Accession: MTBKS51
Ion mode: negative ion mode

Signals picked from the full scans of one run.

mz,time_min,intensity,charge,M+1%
141.868,8.81,1.3e1,-,-
123.875,8.81,2.9e0,-,-
101.928,8.82,4.9e0,-,-
160.841,8.83,2.0e1,-,-
307.795,8.83,2.0e0,-,-
1705.162,8.84,2.0e0,-,-
153.874,8.84,7.1e0,-,-
469.754,8.84,6.1e0,-,-
165.841,8.85,4.1e0,-,-
288.787,8.85,3.0e0,-,-
1899.784,8.85,2.0e0,-,-
158.984,8.85,2.0e0,-,-
125.876,8.86,3.4e1,-,-
183.010,8.86,1.3e1,-,-
173.869,8.86,1.2e1,-,-
118.925,8.86,8.1e0,-,-
187.985,8.86,5.1e0,-,-
159.865,8.87,1.0e1,-,-
180.863,8.87,5.1e0,-,-
162.977,8.88,9.0e0,-,-
187.843,8.88,6.1e0,-,-
134.988,8.89,1.1e1,-,-
225.803,8.89,4.1e0,-,-
122.897,8.90,6.1e0,-,-
147.896,8.90,3.0e0,-,-
965.421,8.90,2.0e0,-,-
127.870,8.90,2.4e1,-,-
218.871,8.90,8.1e0,-,-
724.566,8.90,3.0e0,-,-
125.872,8.91,2.7e1,-,-
125.927,8.91,1.5e1,-,-
170.836,8.91,1.1e1,-,-
143.867,8.91,4.1e0,-,-
162.836,8.92,1.3e1,-,-
447.133,8.92,8.6e0,-,-
123.901,8.92,6.6e0,-,-
118.012,8.92,4.1e0,-,-
576.101,8.93,5.1e0,-,-
114.937,8.94,1.5e1,-,-
678.994,8.94,7.1e0,-,-
332.787,8.94,2.0e0,-,-
503.088,8.95,5.1e0,-,-
510.033,8.95,3.5e1,-,-
145.926,8.95,1.4e1,-,-
521.055,8.95,1.1e1,-,-
195.808,8.95,7.3e0,-,-
144.922,8.96,1.3e1,-,-
648.019,8.96,1.2e1,-,-
112.984,8.96,1.0e1,-,-
134.987,8.96,9.1e0,-,-
870.233,8.98,9.1e0,-,-
631.015,8.98,8.9e0,-,-
168.831,8.99,8.1e0,-,-
187.844,8.99,6.1e0,-,-
122.896,9.01,9.1e0,-,-
160.844,9.01,9.0e0,-,-
141.864,9.01,7.1e0,-,-
119.000,9.01,4.8e0,-,-
170.829,9.01,8.1e0,-,-
528.080,9.03,1.5e1,-,-
339.191,9.03,1.1e1,-,-
112.989,9.03,6.1e0,-,-
107.909,9.04,3.0e0,-,-
207.831,9.05,7.8e0,-,-
172.827,9.05,5.1e0,-,-
521.069,9.06,6.4e0,-,-
135.903,9.06,1.2e1,-,-
134.893,9.07,2.0e1,-,-
144.919,9.07,1.5e1,-,-
125.926,9.07,1.5e1,-,-
557.009,9.07,5.4e0,-,-
134.985,9.08,1.1e1,-,-
229.026,9.08,5.1e0,-,-
183.016,9.09,1.3e1,-,-
293.177,9.10,1.9e1,-,-
197.808,9.10,1.0e1,-,-
510.026,9.11,1.4e1,-,-
172.865,9.11,1.3e1,-,-
101.941,9.11,6.6e0,-,-
160.843,9.12,1.4e1,-,-
237.100,9.12,8.1e0,-,-
125.870,9.13,3.1e1,-,-
155.868,9.13,7.1e0,-,-
102.947,9.14,2.8e1,-,-
293.170,9.14,1.6e1,-,-
368.976,9.14,1.5e1,-,-
532.092,9.15,1.0e1,-,-
112.986,9.15,6.1e0,-,-
195.815,9.15,6.1e0,-,-
127.869,9.16,1.8e1,-,-
405.260,9.16,1.0e1,-,-
215.858,9.17,6.1e0,-,-
160.838,9.17,1.2e1,-,-
187.975,9.17,9.1e0,-,-
197.808,9.18,1.3e1,-,-
141.867,9.18,8.1e0,-,-
118.992,9.18,7.1e0,-,-
183.009,9.19,1.7e1,-,-
206.971,9.19,1.5e1,-,-
146.935,9.19,1.3e1,-,-
199.808,9.19,5.2e0,-,-
123.896,9.20,7.6e0,-,-
171.888,9.20,5.1e0,-,-
168.988,9.20,4.1e0,-,-
127.932,9.21,6.1e0,-,-
511.080,9.22,1.6e1,-,-
207.839,9.22,8.9e0,-,-
195.807,9.22,8.1e0,-,-
221.157,9.23,1.2e1,-,-
630.981,9.23,6.1e0,-,-
103.918,9.24,1.3e1,-,-
161.859,9.24,8.5e0,-,-
134.990,9.25,9.5e0,-,-
676.001,9.25,9.1e0,-,-
300.870,9.25,4.1e0,-,-
531.081,9.26,3.0e1,-,-
125.869,9.26,2.3e1,-,-
236.101,9.26,2.1e1,-,-
129.882,9.26,4.1e0,-,-
134.888,9.27,1.9e1,-,-
502.089,9.27,8.1e0,-,-
178.974,9.27,6.1e0,-,-
197.802,9.28,8.1e0,-,-
145.925,9.28,1.4e1,-,-
368.980,9.29,1.2e1,-,-
183.014,9.29,1.1e1,-,-
521.051,9.29,4.1e0,-,-
100.931,9.30,2.5e1,-,-
520.066,9.30,1.6e1,-,-
112.983,9.30,7.1e0,-,-
144.921,9.31,1.6e1,-,-
114.935,9.31,1.1e1,-,-
178.974,9.31,6.1e0,-,-
172.829,9.33,8.7e0,-,-
178.978,9.34,1.3e1,-,-
162.834,9.34,1.0e1,-,-
205.832,9.34,9.4e0,-,-
125.875,9.34,2.1e1,-,-
159.870,9.34,1.4e1,-,-
293.169,9.34,1.3e1,-,-
141.868,9.34,9.1e0,-,-
262.856,9.34,7.1e0,-,-
135.898,9.35,8.1e0,-,-
207.837,9.36,1.1e1,-,-
173.872,9.36,1.1e1,-,-
114.939,9.37,1.5e1,-,-
143.989,9.37,6.3e0,-,-
155.868,9.37,5.1e0,-,-
352.853,9.38,6.1e0,-,-
438.088,9.39,6.1e0,-,-
236.101,9.39,2.1e1,-,-
122.893,9.39,1.4e1,-,-
157.860,9.41,6.9e0,-,-
218.990,9.41,6.1e0,-,-
162.841,9.42,1.1e1,-,-
125.928,9.44,1.2e1,-,-
141.862,9.44,6.1e0,-,-
197.805,9.45,1.3e1,-,-
123.904,9.45,8.1e0,-,-
195.869,9.45,4.1e0,-,-
162.836,9.46,1.3e1,-,-
134.988,9.46,1.2e1,-,-
339.190,9.46,6.1e0,-,-
293.172,9.47,1.2e1,-,-
173.866,9.47,1.2e1,-,-
217.861,9.47,8.1e0,-,-
205.844,9.48,1.1e1,-,-
118.927,9.48,9.1e0,-,-
368.755,9.48,2.0e0,-,-
134.893,9.49,1.8e1,-,-
127.868,9.50,2.0e1,-,-
161.851,9.50,6.7e0,-,-
123.909,9.50,3.0e0,-,-
117.930,9.50,2.7e1,-,-
199.803,9.50,8.6e0,-,-
103.919,9.51,1.5e1,-,-
144.919,9.52,1.4e1,-,-
172.826,9.52,8.1e0,-,-
189.846,9.52,4.1e0,-,-
153.871,9.53,6.1e0,-,-
150.902,9.53,3.0e0,-,-
100.934,9.54,2.2e1,-,-
141.866,9.54,1.3e1,-,-
168.985,9.54,8.8e0,-,-
112.986,9.54,6.5e0,-,-
178.978,9.55,1.2e1,-,-
167.860,9.55,5.1e0,-,-
195.808,9.56,1.4e1,-,-
134.985,9.56,1.1e1,-,-
180.859,9.56,1.2e1,-,-
160.909,9.56,4.1e0,-,-
206.975,9.57,1.3e1,-,-
150.911,9.57,3.0e0,-,-
126.931,9.58,5.1e0,-,-
171.870,9.58,4.1e0,-,-
157.860,9.59,8.9e0,-,-
187.843,9.59,6.1e0,-,-
144.884,9.59,3.0e0,-,-
156.908,9.59,2.0e0,-,-
174.877,9.60,1.1e1,-,-
129.868,9.60,8.1e0,-,-
128.929,9.60,4.1e0,-,-
168.837,9.61,8.0e0,-,-
206.967,9.61,1.6e1,-,-
182.864,9.61,6.1e0,-,-
146.939,9.62,1.3e1,-,-
118.993,9.62,9.1e0,-,-
187.979,9.62,5.1e0,-,-
722.663,9.62,2.0e0,-,-
180.855,9.63,4.1e0,-,-
134.895,9.64,1.9e1,-,-
197.811,9.64,1.7e1,-,-
155.862,9.64,1.0e1,-,-
786.559,9.65,2.0e0,-,-
262.858,9.66,6.9e0,-,-
172.823,9.66,6.1e0,-,-
186.848,9.66,4.1e0,-,-
198.857,9.66,4.0e0,-,-
210.821,9.66,3.0e0,-,-
229.017,9.66,2.0e0,-,-
780.521,9.66,2.0e0,-,-
103.919,9.67,1.4e1,-,-
134.995,9.67,6.1e0,-,-
654.627,9.67,3.0e0,-,-
368.973,9.67,2.3e1,-,-
135.907,9.67,7.9e0,-,-
187.973,9.67,5.1e0,-,-
229.801,9.67,3.0e0,-,-
122.893,9.68,6.8e0,-,-
206.817,9.68,3.0e0,-,-
168.831,9.69,1.0e1,-,-
405.266,9.70,1.7e1,-,-
172.831,9.70,1.0e1,-,-
217.860,9.70,1.0e1,-,-
123.905,9.70,5.1e0,-,-
114.931,9.71,9.6e0,-,-
114.950,9.71,4.6e0,-,-
126.877,9.71,4.1e0,-,-
152.891,9.71,4.1e0,-,-
137.897,9.71,4.1e0,-,-
368.984,9.72,2.7e1,-,-
160.841,9.72,2.2e1,-,-
151.878,9.72,1.0e1,-,-
102.949,9.72,2.7e1,-,-
162.838,9.72,2.3e1,-,-
157.864,9.72,9.1e0,-,-
135.899,9.72,6.1e0,-,-
174.830,9.72,5.1e0,-,-
183.013,9.73,1.5e1,-,-
130.935,9.73,4.1e0,-,-
186.842,9.73,3.0e0,-,-
134.989,9.74,1.2e1,-,-
263.860,9.74,5.1e0,-,-
235.923,9.74,3.0e0,-,-
125.874,9.75,3.5e1,-,-
207.836,9.75,1.1e1,-,-
156.885,9.75,2.0e0,-,-
134.985,9.76,1.1e1,-,-
128.929,9.76,3.0e0,-,-
753.579,9.76,2.0e0,-,-
100.932,9.77,2.2e1,-,-
163.846,9.77,8.1e0,-,-
157.930,9.77,2.0e0,-,-
173.928,9.78,2.0e0,-,-
1031.405,9.78,2.0e0,-,-
644.629,9.78,2.0e0,-,-
123.902,9.78,1.0e1,-,-
126.884,9.78,7.1e0,-,-
112.982,9.78,6.3e0,-,-
395.744,9.78,3.0e0,-,-
368.971,9.79,3.0e1,-,-
170.834,9.79,1.5e1,-,-
168.835,9.79,6.3e0,-,-
118.902,9.79,5.1e0,-,-
118.021,9.79,3.0e0,-,-
339.200,9.80,1.1e1,1,36
129.872,9.80,7.6e0,-,-
174.873,9.81,1.4e1,-,-
173.878,9.81,1.1e1,-,-
429.788,9.81,4.4e0,-,-
145.862,9.81,2.0e0,-,-
157.862,9.82,9.1e0,-,-
215.868,9.82,8.1e0,-,-
352.835,9.82,3.0e0,-,-
200.847,9.83,4.8e0,-,-
224.831,9.83,4.1e0,-,-
325.178,9.83,4.1e0,-,-
201.799,9.83,3.0e0,-,-
501.726,9.83,2.0e0,-,-
103.919,9.83,1.5e1,-,-
125.925,9.83,1.2e1,-,-
118.994,9.83,7.1e0,-,-
151.926,9.84,4.1e0,-,-
177.851,9.85,6.0e0,-,-
188.838,9.85,4.1e0,-,-
195.805,9.86,1.4e1,-,-
405.259,9.86,1.3e1,-,-
145.924,9.86,1.0e1,-,-
144.910,9.86,9.1e0,-,-
199.805,9.86,8.6e0,-,-
425.093,9.86,4.1e0,-,-
206.969,9.88,2.0e1,-,-
129.875,9.88,5.1e0,-,-
118.990,9.89,6.1e0,-,-
368.971,9.89,1.5e1,-,-
172.834,9.89,1.4e1,-,-
143.860,9.89,7.1e0,-,-
127.868,9.90,2.3e1,-,-
102.945,9.90,2.1e1,-,-
134.893,9.90,2.1e1,-,-
183.021,9.90,1.2e1,-,-
101.944,9.90,5.9e0,-,-
104.924,9.90,5.1e0,-,-
141.865,9.91,1.1e1,-,-
101.938,9.91,7.1e0,-,-
262.865,9.91,6.6e0,-,-
176.864,9.91,5.1e0,-,-
164.889,9.91,2.0e0,-,-
137.007,9.92,3.6e1,-,-
117.927,9.92,2.5e1,-,-
189.866,9.92,5.1e0,-,-
180.864,9.93,4.3e0,-,-
184.851,9.93,4.1e0,-,-
339.199,9.94,1.1e1,-,-
134.988,9.94,1.2e1,-,-
241.786,9.94,5.1e0,-,-
102.948,9.95,2.5e1,-,-
405.268,9.95,1.9e1,-,-
112.987,9.95,6.1e0,-,-
160.845,9.96,1.7e1,-,-
170.830,9.96,1.2e1,-,-
162.985,9.96,1.0e1,-,-
195.810,9.97,1.5e1,-,-
103.916,9.97,1.2e1,-,-
122.894,9.97,9.1e0,-,-
173.867,9.98,1.2e1,-,-
118.988,9.98,5.1e0,-,-
206.973,9.99,1.8e1,-,-
123.875,9.99,3.0e0,-,-
125.871,10.00,3.5e1,-,-
100.931,10.00,2.7e1,-,-
217.858,10.00,7.1e0,-,-
144.925,10.00,1.1e1,-,-
136.887,10.00,8.4e0,-,-
135.899,10.00,7.1e0,-,-
180.852,10.00,4.1e0,-,-
227.811,10.00,2.0e0,-,-
134.892,10.01,1.8e1,-,-
135.902,10.01,8.1e0,-,-
118.993,10.01,7.1e0,-,-
103.921,10.02,1.4e1,-,-
172.831,10.03,1.4e1,-,-
776.612,10.03,2.0e0,-,-
197.809,10.04,2.4e1,-,-
170.832,10.04,1.3e1,-,-
179.838,10.04,7.1e0,-,-
517.124,10.04,2.0e0,-,-
174.875,10.05,1.5e1,-,-
339.199,10.05,1.0e1,-,-
125.929,10.05,1.6e1,-,-
405.260,10.06,1.6e1,-,-
112.980,10.06,7.5e0,-,-
290.802,10.06,6.1e0,-,-
406.253,10.06,5.1e0,-,-
721.351,10.07,5.1e0,-,-
164.839,10.08,8.4e0,-,-
128.931,10.08,4.1e0,-,-
105.937,10.08,2.0e0,-,-
251.149,10.09,3.0e0,-,-
174.867,10.10,7.1e0,-,-
118.989,10.10,6.9e0,-,-
206.825,10.10,6.1e0,-,-
293.193,10.10,6.1e0,-,-
199.807,10.10,1.4e1,-,-
143.873,10.10,9.0e0,-,-
128.882,10.12,3.0e0,-,-
405.275,10.13,1.5e1,-,-
122.895,10.13,1.0e1,-,-
118.930,10.14,9.1e0,-,-
162.837,10.15,2.5e1,-,-
195.807,10.15,2.1e1,-,-
165.902,10.15,4.1e0,-,-
112.986,10.16,7.1e0,-,-
101.932,10.16,1.1e1,-,-
190.924,10.16,4.1e0,-,-
207.833,10.17,1.0e1,-,-
173.872,10.17,9.8e0,-,-
158.901,10.17,2.0e0,-,-
114.939,10.18,1.1e1,-,-
270.860,10.18,5.1e0,-,-
168.836,10.19,1.2e1,-,-
160.844,10.20,1.4e1,-,-
143.863,10.20,8.1e0,-,-
170.831,10.21,1.5e1,-,-
161.859,10.21,1.3e1,-,-
197.805,10.21,2.3e1,-,-
162.842,10.21,2.0e1,-,-
145.929,10.21,1.2e1,-,-
141.866,10.22,1.5e1,-,-
200.858,10.22,9.8e0,-,-
